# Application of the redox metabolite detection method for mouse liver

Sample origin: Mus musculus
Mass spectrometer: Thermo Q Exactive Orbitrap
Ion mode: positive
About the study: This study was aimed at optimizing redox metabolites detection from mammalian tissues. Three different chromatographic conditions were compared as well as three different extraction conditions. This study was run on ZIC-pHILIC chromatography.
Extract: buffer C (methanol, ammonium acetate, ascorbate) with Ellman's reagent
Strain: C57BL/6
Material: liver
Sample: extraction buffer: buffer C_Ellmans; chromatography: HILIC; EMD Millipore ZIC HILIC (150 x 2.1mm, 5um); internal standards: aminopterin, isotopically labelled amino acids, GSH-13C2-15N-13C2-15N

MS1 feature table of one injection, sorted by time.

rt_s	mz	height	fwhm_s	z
777	185.117	2.4e4	22	-
777	222.113	2.4e4	24	-
777	123.080	2.1e4	18	-
777	400.254	2.1e4	9	-
777	153.128	2.0e4	9	-
777	106.086	1.8e4	9	-
779	70.065	3.4e4	24	-
779	232.170	3.0e4	42	-
779	157.134	2.7e4	39	-
779	437.345	2.7e4	44	-
779	621.441	2.6e4	11	-
779	117.139	2.4e4	18	-
779	117.102	2.3e4	37	-
779	449.366	2.3e4	11	-
779	204.123	2.1e4	13	-
782	137.984	5.5e4	237	-
782	212.165	3.1e4	59	-
782	172.097	2.7e4	24	-
782	280.162	2.3e4	11	-
782	217.107	2.1e4	13	-
784	157.122	2.6e4	24	-
784	230.140	2.2e4	22	-
784	122.097	1.9e4	13	-
784	185.154	1.8e4	18	-
786	123.117	3.6e4	173	-
786	238.180	2.6e4	35	-
786	358.980	2.5e4	35	-
786	118.065	2.5e4	11	-
786	194.154	2.1e4	15	-
786	215.164	2.1e4	11	-
786	148.061	1.9e4	18	-
788	155.118	3.5e4	28	-
788	148.025	2.9e4	26	-
788	178.123	2.5e4	50	-
788	304.300	2.3e4	11	-
788	247.227	2.0e4	18	-
790	186.912	3.6e4	104	-
790	350.326	3.3e4	53	-
790	274.944	2.9e4	22	-
790	251.046	2.7e4	13	-
